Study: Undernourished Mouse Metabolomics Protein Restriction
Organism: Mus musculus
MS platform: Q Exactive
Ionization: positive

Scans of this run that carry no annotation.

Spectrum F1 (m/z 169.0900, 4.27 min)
* 67.0556  45
* 69.0348  44
* 79.0559  129
* 81.0716  521
* 95.0879  46
* 109.0672  1000
* 111.0463  177
* 123.0831  369

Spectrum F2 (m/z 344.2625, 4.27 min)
* 69.0714  67
* 72.0823  430
* 86.0982  1000
* 185.1689  422
* 213.1642  304
* 231.1753  59

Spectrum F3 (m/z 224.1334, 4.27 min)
* 58.0666  156
* 60.0823  76
* 79.0559  256
* 91.0562  196
* 93.0719  742
* 95.0511  52
* 103.0565  31
* 119.0517  83
* 121.0674  264
* 155.9780  40
* 165.0583  411
* 200.9772  41
* 224.1329  1000

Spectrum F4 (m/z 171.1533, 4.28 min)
* 55.0557  325
* 69.0715  108
* 71.9302  41
* 72.0460  1000
* 79.0559  58
* 83.0873  374
* 89.0728  802
* 89.9418  91
* 93.0719  130
* 100.1143  44
* 107.0879  104
* 111.0828  389
* 125.0987  213
* 130.9695  91
* 148.9802  124
* 153.0946  79
* 171.1529  879

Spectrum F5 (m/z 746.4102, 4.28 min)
* 70.0667  126
* 72.0823  248
* 84.0462  83
* 86.0982  1000
* 102.0571  173
* 132.1044  70
* 141.0689  122
* 159.0794  76
* 160.0222  51
* 185.1690  60
* 187.0752  177
* 272.1642  64
* 277.9607  48
* 300.1602  105
* 399.2328  81
* 443.2764  50
* 528.2778  70

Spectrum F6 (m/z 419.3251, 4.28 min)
* 57.0714  526
* 70.0668  43
* 71.0871  1000
* 72.0824  56
* 85.1029  512
* 86.0981  44
* 103.0026  42
* 127.1511  81
* 149.0267  963
* 241.2602  44

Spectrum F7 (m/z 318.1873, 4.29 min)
* 74.0252  67
* 86.0983  80
* 115.0566  48
* 130.0679  240
* 132.0837  588
* 142.0682  129
* 144.0840  399
* 159.0951  1000
* 160.0792  62
* 170.0638  233
* 301.1612  577
* 318.1885  84

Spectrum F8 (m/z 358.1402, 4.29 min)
* 69.0713  70
* 81.0715  134
* 97.0671  100
* 99.0462  42
* 109.0672  114
* 123.1195  44
* 126.0247  534
* 137.0627  1000
* 189.0953  100
* 215.1108  125
* 222.0841  200
* 233.1220  387
* 250.1589  44
* 358.1393  255

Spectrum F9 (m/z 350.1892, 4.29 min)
* 55.0194  160
* 67.0558  120
* 81.0717  136
* 86.0980  337
* 91.0561  142
* 93.0720  315
* 99.0462  120
* 115.0415  258
* 120.0833  489
* 135.0835  701
* 139.0786  283
* 153.0944  451
* 157.1372  204
* 163.0788  170
* 181.0898  1000
* 191.1224  204
* 199.1006  965
* 315.1500  357

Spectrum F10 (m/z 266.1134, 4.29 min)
* 64.9937  57
* 101.0622  81
* 108.0709  63
* 123.0832  177
* 134.0489  226
* 165.0263  179
* 182.0535  1000
* 184.9708  60
* 194.0534  83
* 231.0740  107
* 248.1013  277
* 266.1125  883

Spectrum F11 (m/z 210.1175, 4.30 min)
* 95.0876  117
* 96.0829  111
* 110.0626  45
* 123.0832  59
* 124.0785  1000
* 164.1105  246
* 165.0945  116
* 168.1061  60
* 174.0511  45
* 192.1066  124
* 210.1172  407

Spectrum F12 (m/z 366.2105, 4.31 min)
* 60.0459  183
* 86.0982  658
* 87.0571  163
* 120.0834  330
* 128.1095  62
* 166.0901  176
* 173.1322  1000
* 201.1280  283
* 207.1170  106

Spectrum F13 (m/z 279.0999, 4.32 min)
* 57.0712  58
* 81.0719  38
* 97.0669  39
* 120.0835  44
* 121.0307  50
* 149.0267  941
* 154.0897  38
* 173.0553  67
* 201.0507  373
* 204.0486  53
* 219.0615  456
* 279.0990  1000

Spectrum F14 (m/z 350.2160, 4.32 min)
* 55.0193  52
* 86.0983  234
* 93.0719  147
* 115.0415  98
* 120.0835  1000
* 132.1047  48
* 135.0833  248
* 136.0785  46
* 139.0783  134
* 153.0941  198
* 157.1372  127
* 163.0797  70
* 164.0740  46
* 181.0902  304
* 191.1218  316
* 199.1005  280
* 219.1175  172
* 315.1506  91

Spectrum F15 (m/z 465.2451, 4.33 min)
* 70.0666  71
* 72.0824  70
* 86.0983  1000
* 102.0572  114
* 120.0833  260
* 141.0688  148
* 159.0796  113
* 166.0902  88
* 187.0753  124
* 257.9234  68
* 279.1766  208
* 300.1613  73
* 380.3795  60

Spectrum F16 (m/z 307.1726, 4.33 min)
* 124.0785  100
* 126.0941  53
* 136.0787  562
* 138.0943  555
* 152.0739  177
* 164.0741  1000
* 170.0850  60
* 182.0852  254
* 289.1597  56
* 307.1711  94

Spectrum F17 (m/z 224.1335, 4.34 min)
* 58.0666  144
* 60.0823  92
* 71.0505  56
* 77.0403  27
* 79.0559  228
* 91.0561  182
* 93.0719  654
* 95.0510  47
* 103.0565  31
* 113.9662  32
* 119.0517  64
* 121.0674  241
* 126.0245  94
* 155.9779  29
* 165.0581  357
* 224.1328  1000

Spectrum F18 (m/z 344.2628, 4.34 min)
* 55.0556  44
* 72.0823  664
* 86.0982  1000
* 185.1688  602
* 213.1641  366
* 231.1754  52
* 245.1921  42

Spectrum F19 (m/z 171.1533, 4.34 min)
* 55.0558  273
* 69.0715  135
* 72.0460  987
* 83.0873  435
* 89.0728  851
* 89.9418  55
* 93.0721  140
* 100.1140  57
* 107.0879  111
* 107.9527  49
* 111.0828  363
* 125.0989  240
* 130.9689  103
* 148.9802  148
* 153.0947  70
* 171.1528  1000

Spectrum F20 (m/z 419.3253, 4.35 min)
* 57.0713  574
* 71.0871  1000
* 85.1029  592
* 92.9055  41
* 127.1509  99
* 149.0266  950
* 167.0376  50

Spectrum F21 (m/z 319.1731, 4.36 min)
* 124.0787  243
* 132.0837  151
* 144.0838  64
* 148.0792  245
* 150.0944  778
* 159.0956  192
* 160.0983  89
* 166.0896  183
* 178.0900  145
* 194.0850  121
* 195.0932  221
* 196.1010  137
* 252.9343  53
* 273.1640  82
* 274.1493  80
* 301.1265  81
* 301.1607  267
* 319.1715  1000

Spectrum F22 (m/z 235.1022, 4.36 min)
* 55.0193  280
* 67.0557  153
* 86.0982  1000
* 95.0512  419
* 107.0515  231
* 123.0466  277
* 129.0576  175
* 141.0576  960
* 159.0684  50
* 217.0902  49
* 235.1000  338

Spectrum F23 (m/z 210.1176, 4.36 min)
* 67.0557  70
* 95.0875  165
* 96.0829  91
* 110.0624  65
* 122.0993  58
* 123.0831  83
* 124.0784  1000
* 140.1100  41
* 164.1105  383
* 165.0946  75
* 167.0975  54
* 168.1056  42
* 192.1058  246
* 210.1171  445

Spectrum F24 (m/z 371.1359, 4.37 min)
* 106.0674  108
* 148.0788  258
* 166.0898  1000
* 273.1657  46
* 291.1764  144

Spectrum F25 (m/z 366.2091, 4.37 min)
* 60.0459  147
* 71.0508  51
* 83.0873  57
* 86.0982  673
* 87.0571  138
* 93.0719  77
* 95.0873  80
* 107.0879  74
* 120.0832  179
* 126.0941  51
* 128.1096  77
* 166.0897  146
* 173.1322  1000
* 201.1277  279
* 203.0864  62
* 205.1625  76
* 223.1735  104
* 348.1925  149

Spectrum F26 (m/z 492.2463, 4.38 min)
* 55.0557  64
* 72.0824  59
* 83.0872  128
* 86.0981  112
* 126.0944  78
* 145.0640  152
* 202.1118  51
* 223.1130  56
* 236.1189  57
* 247.1132  60
* 263.1443  120
* 265.1243  55
* 271.1158  46
* 289.1246  176
* 307.1349  231
* 349.1459  191
* 474.2340  156
* 492.2443  1000

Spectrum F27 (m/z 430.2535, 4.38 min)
* 55.0194  68
* 72.0824  181
* 81.0717  312
* 84.0825  176
* 86.0981  53
* 87.0457  71
* 95.0875  70
* 99.0461  339
* 102.0936  183
* 115.0415  208
* 123.1194  326
* 159.0686  489
* 176.0959  47
* 216.1277  1000
* 231.1748  42
* 259.7933  43
* 430.2532  759

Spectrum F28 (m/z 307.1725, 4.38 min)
* 124.0786  99
* 126.0941  44
* 136.0786  542
* 138.0943  585
* 152.0738  177
* 164.0741  1000
* 170.0849  77
* 182.0852  293
* 289.1612  60
* 307.1709  75

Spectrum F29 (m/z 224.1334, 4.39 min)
* 58.0666  143
* 60.0823  93
* 79.0559  221
* 91.0562  165
* 93.0718  666
* 95.0510  45
* 103.0565  40
* 105.0470  52
* 113.9662  30
* 119.0518  89
* 121.0674  251
* 126.0243  31
* 155.9777  36
* 165.0581  336
* 224.1328  1000

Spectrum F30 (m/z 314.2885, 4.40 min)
* 50.8952  39
* 57.0713  154
* 62.9462  43
* 72.0824  50
* 83.9777  48
* 85.0666  138
* 114.0942  103
* 142.1258  981
* 156.1413  84
* 268.1035  120
* 279.1306  66
* 303.9321  55
* 314.2860  1000

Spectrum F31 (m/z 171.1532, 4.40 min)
* 55.0557  306
* 69.0714  93
* 72.0459  936
* 83.0873  421
* 89.0728  876
* 89.9417  69
* 93.0720  114
* 100.1144  46
* 107.0875  82
* 107.9524  53
* 111.0829  287
* 125.0986  234
* 130.9694  65
* 148.9802  135
* 153.0942  63
* 171.1528  1000

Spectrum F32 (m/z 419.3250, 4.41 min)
* 57.0714  625
* 71.0871  1000
* 81.0506  42
* 85.1030  606
* 85.9737  43
* 86.0984  47
* 109.0865  46
* 121.0311  73
* 127.1509  73
* 130.0677  55
* 149.0264  821
* 160.8822  42
* 167.0375  42

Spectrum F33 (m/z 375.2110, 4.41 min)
* 85.0415  410
* 86.0982  98
* 130.0679  121
* 132.0836  1000
* 144.0836  67
* 158.0866  62
* 159.0950  383
* 169.0802  157
* 170.0636  183
* 171.0952  95
* 187.0905  412
* 199.0908  93
* 216.1178  520
* 244.1132  625

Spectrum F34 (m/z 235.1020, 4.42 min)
* 55.0193  175
* 67.0558  108
* 86.0982  1000
* 95.0512  279
* 107.0512  149
* 111.0465  44
* 123.0468  179
* 129.0576  120
* 141.0576  612
* 218.1143  71
* 235.1014  269

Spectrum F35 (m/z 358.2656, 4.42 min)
* 69.0713  114
* 81.0715  145
* 83.0874  87
* 86.0982  1000
* 95.0876  161
* 126.0246  191
* 137.0627  697
* 145.1041  157
* 199.1849  279
* 227.1802  202
* 233.1227  124
* 241.2004  400
* 251.1842  139
* 269.1955  925
* 287.2069  431
* 305.2175  155
* 340.2563  104
* 358.2651  862

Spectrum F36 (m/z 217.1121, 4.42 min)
* 55.0557  381
* 67.0558  44
* 83.0510  485
* 89.0613  133
* 99.0452  49
* 101.0615  210
* 111.0464  1000
* 113.0622  56
* 127.0779  83
* 129.0574  165
* 155.0735  901
* 173.0846  784
* 199.1008  108
* 217.1115  789

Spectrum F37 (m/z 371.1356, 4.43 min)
* 106.0674  80
* 148.0788  231
* 166.0898  1000
* 291.1763  131

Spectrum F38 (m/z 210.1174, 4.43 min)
* 67.0556  50
* 95.0876  124
* 96.0827  115
* 110.0624  58
* 122.0989  42
* 123.0829  75
* 124.0784  1000
* 164.1105  258
* 165.0946  64
* 167.0978  42
* 192.1058  184
* 210.1167  390

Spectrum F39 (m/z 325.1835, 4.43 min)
* 55.0557  75
* 83.0873  61
* 126.0938  64
* 136.0788  589
* 160.0790  79
* 164.0741  1000
* 182.0852  717

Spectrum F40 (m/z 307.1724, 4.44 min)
* 124.0784  191
* 126.0942  48
* 136.0787  561
* 138.0944  485
* 152.0739  143
* 164.0741  1000
* 166.0899  52
* 170.0847  45
* 182.0852  262
* 184.1009  42
* 289.1599  59

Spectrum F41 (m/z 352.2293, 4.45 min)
* 124.0784  214
* 126.0941  64
* 136.0787  428
* 138.0944  458
* 152.0739  181
* 164.0740  1000
* 166.0900  43
* 170.0850  61
* 182.0851  273
* 184.1006  78
* 289.1597  156
* 307.1722  333

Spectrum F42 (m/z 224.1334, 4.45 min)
* 58.0666  145
* 60.0824  61
* 77.0402  32
* 79.0558  197
* 91.0562  208
* 93.0719  678
* 95.0511  48
* 103.0563  30
* 113.9661  32
* 119.0520  71
* 121.0674  176
* 155.9776  29
* 165.0582  374
* 224.1327  1000

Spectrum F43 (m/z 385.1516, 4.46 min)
* 96.0827  47
* 120.0834  69
* 124.0785  216
* 138.0941  79
* 180.1057  1000
* 303.1765  405

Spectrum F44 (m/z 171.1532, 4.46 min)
* 55.0557  280
* 69.0714  72
* 72.0459  1000
* 83.0873  343
* 89.0728  917
* 89.9418  81
* 93.0717  103
* 107.0877  100
* 111.0830  200
* 119.1202  49
* 125.0988  197
* 130.9691  84
* 148.9804  111
* 171.1528  986

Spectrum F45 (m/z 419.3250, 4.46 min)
* 57.0713  464
* 71.0870  1000
* 82.9116  41
* 85.1029  451
* 127.1507  90
* 149.0265  795
* 167.0367  46
* 339.2363  73
* 408.0848  43

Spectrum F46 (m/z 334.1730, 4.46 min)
* 93.0716  57
* 97.0669  48
* 101.0620  57
* 105.0720  81
* 107.0514  566
* 126.0245  43
* 133.0676  674
* 145.0677  238
* 159.0843  48
* 159.1823  44
* 161.0632  125
* 179.0743  69
* 187.0797  177
* 205.0902  137
* 263.1114  128
* 281.1232  1000

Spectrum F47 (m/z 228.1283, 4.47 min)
* 55.9358  69
* 67.0558  93
* 95.0874  331
* 96.0828  73
* 110.0620  55
* 123.0831  95
* 124.0784  1000
* 138.0941  68
* 163.9439  99
* 164.1105  564
* 165.0949  50
* 168.1058  45
* 181.9539  69
* 186.9605  43
* 192.1057  408
* 210.1167  666
* 228.1279  121

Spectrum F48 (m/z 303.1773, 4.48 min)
* 79.0558  43
* 96.0829  53
* 120.0836  78
* 124.0784  257
* 138.0941  110
* 180.1057  1000
* 257.1339  57
* 303.1755  92

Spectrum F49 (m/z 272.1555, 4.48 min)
* 103.8771  56
* 109.0671  173
* 111.0465  1000
* 121.1037  151
* 123.1195  97
* 139.1149  160
* 149.1000  74
* 167.1104  403
* 173.0998  77
* 209.1216  125
* 219.1051  91
* 255.1283  356

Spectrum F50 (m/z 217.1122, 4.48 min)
* 55.0556  382
* 57.0351  65
* 61.9280  53
* 67.0556  56
* 83.0508  498
* 89.0615  189
* 99.0450  70
* 101.0620  283
* 102.1325  72
* 111.0465  1000
* 113.0623  79
* 118.8967  65
* 127.0779  134
* 129.0574  162
* 155.0736  959
* 173.0845  868
* 199.1009  131
* 217.1118  913

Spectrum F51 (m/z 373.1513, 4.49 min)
* 55.0557  70
* 83.0873  123
* 108.0831  696
* 126.0941  90
* 150.0946  395
* 166.0897  58
* 168.1055  1000
* 275.1807  106
* 293.1922  481

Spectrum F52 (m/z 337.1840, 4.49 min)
* 55.0557  123
* 72.0823  1000
* 86.0618  142
* 94.0672  126
* 107.0513  284
* 124.0782  518
* 136.0788  84
* 150.0944  133
* 164.0741  228
* 166.0889  85
* 182.0851  141
* 196.1013  173
* 214.1117  232
* 231.1754  528
* 273.1664  96
* 295.1703  87
* 319.1698  94
* 337.1803  201

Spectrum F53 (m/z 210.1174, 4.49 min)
* 95.0876  110
* 96.0829  111
* 110.0623  70
* 123.0832  80
* 124.0785  1000
* 138.0939  48
* 164.1106  208
* 165.0946  71
* 167.0981  63
* 168.1057  44
* 192.1060  139
* 210.1169  413

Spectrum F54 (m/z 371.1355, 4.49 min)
* 106.0674  73
* 148.0789  219
* 164.0743  50
* 166.0899  1000
* 182.0856  40
* 291.1768  143

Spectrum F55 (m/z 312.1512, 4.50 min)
* 96.0828  117
* 110.0625  139
* 124.0786  1000
* 126.0945  42
* 138.0945  259
* 166.0901  264
* 234.1167  81
* 276.1295  91
* 294.1393  275
* 312.1502  254

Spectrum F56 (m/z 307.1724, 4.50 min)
* 96.0827  63
* 124.0785  317
* 126.0939  54
* 136.0788  524
* 138.0944  558
* 152.0740  121
* 164.0742  1000
* 166.0902  88
* 170.0851  47
* 182.0853  318
* 184.1011  80
* 289.1597  73

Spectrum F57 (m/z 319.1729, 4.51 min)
* 93.0720  48
* 106.0675  134
* 120.0833  49
* 124.0787  67
* 132.0836  46
* 134.0630  125
* 135.0711  69
* 136.0790  43
* 148.0788  1000
* 166.0899  896
* 176.0741  64
* 194.0852  453
* 241.1019  52
* 259.1500  44
* 273.1653  381
* 283.1153  68
* 301.1595  259
* 319.1725  168

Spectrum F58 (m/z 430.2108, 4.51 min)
* 120.0832  46
* 124.0785  235
* 138.0943  49
* 180.1058  1000
* 303.1769  629

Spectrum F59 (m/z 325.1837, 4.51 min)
* 83.0872  63
* 91.0561  47
* 116.0189  45
* 126.0943  49
* 136.0787  519
* 160.0795  202
* 164.0741  1000
* 182.0853  625
* 202.0875  48

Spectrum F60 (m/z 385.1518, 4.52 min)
* 96.0828  52
* 120.0834  51
* 124.0783  240
* 138.0943  81
* 180.1056  1000
* 303.1765  360

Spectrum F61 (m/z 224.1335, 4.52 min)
* 58.0666  131
* 60.0823  71
* 79.0559  229
* 91.0562  175
* 93.0719  780
* 95.0511  38
* 103.0564  37
* 105.0465  36
* 113.9663  41
* 119.0518  86
* 121.0674  242
* 155.9782  40
* 165.0580  410
* 200.9765  35
* 224.1328  1000

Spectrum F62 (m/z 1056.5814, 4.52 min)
* 70.0667  1000
* 72.0823  222
* 84.0460  76
* 86.0982  195
* 102.0571  127
* 127.0894  235
* 141.1054  46
* 155.0849  566
* 186.1278  74
* 197.1328  41
* 243.1392  50
* 256.1349  92
* 284.1298  462
* 369.2220  57
* 397.2156  90
* 843.4582  72

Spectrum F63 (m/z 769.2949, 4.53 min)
* 70.0667  44
* 120.0835  55
* 124.0783  189
* 138.0947  52
* 180.1057  1000
* 303.1768  689

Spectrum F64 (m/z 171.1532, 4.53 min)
* 55.0557  276
* 72.0460  1000
* 83.0873  344
* 89.0729  866
* 89.9414  58
* 93.0718  71
* 111.0830  140
* 125.0987  81
* 130.9694  77
* 148.9802  119
* 153.1064  46
* 171.1529  929

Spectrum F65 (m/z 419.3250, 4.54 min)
* 57.0714  571
* 71.0871  1000
* 84.0825  48
* 85.1030  558
* 124.0780  44
* 127.1507  91
* 149.0267  852
* 265.8383  45

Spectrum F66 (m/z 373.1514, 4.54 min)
* 55.0557  86
* 83.0873  129
* 108.0831  739
* 126.0941  99
* 150.0948  365
* 166.0899  99
* 168.1055  1000
* 275.1805  108
* 293.1921  453

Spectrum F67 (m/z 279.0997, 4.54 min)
* 149.0266  762
* 173.0548  66
* 201.0507  270
* 219.0617  403
* 279.0991  1000

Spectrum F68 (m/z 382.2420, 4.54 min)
* 86.0619  43
* 124.0781  215
* 136.0789  352
* 164.0741  969
* 182.0853  1000
* 196.1007  75
* 214.1116  143

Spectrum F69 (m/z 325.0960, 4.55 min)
* 56.0509  588
* 61.0121  277
* 67.0559  45
* 81.0716  61
* 87.0282  85
* 102.0571  110
* 104.0551  811
* 119.0876  61
* 126.0941  50
* 133.0349  502
* 136.0784  63
* 150.0617  1000
* 160.0794  122
* 164.0739  98
* 182.0849  126
* 202.0876  59
* 289.1854  61

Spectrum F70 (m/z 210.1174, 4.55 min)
* 95.0876  89
* 96.0828  89
* 110.0623  66
* 122.0992  51
* 123.0831  82
* 124.0784  1000
* 140.1103  41
* 164.1105  205
* 165.0945  77
* 167.0975  51
* 192.1059  110
* 210.1169  392

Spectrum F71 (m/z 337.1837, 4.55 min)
* 55.0556  44
* 72.0824  222
* 79.0559  45
* 86.0620  59
* 107.0513  63
* 124.0785  289
* 136.0787  537
* 164.0742  1000
* 182.0852  896
* 196.1009  80
* 214.1130  114
* 231.1757  144
* 337.1820  87

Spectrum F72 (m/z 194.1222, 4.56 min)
* 55.0558  214
* 58.0666  106
* 66.9209  36
* 69.0714  55
* 71.9910  39
* 79.0556  41
* 95.0800  43
* 97.1033  197
* 107.0514  81
* 107.0875  64
* 124.0787  49
* 124.1150  247
* 135.0468  411
* 138.1308  390
* 148.0786  124
* 152.1102  181
* 166.1265  146
* 194.1217  1000

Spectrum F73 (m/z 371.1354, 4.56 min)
* 106.0674  92
* 148.0789  254
* 166.0899  1000
* 273.1652  49
* 291.1763  171

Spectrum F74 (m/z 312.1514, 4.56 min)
* 96.0828  129
* 110.0626  116
* 110.0989  41
* 124.0784  1000
* 126.0940  46
* 138.0945  244
* 166.0900  220
* 206.1214  68
* 234.1171  120
* 276.1281  104
* 294.1397  234
* 312.1505  311
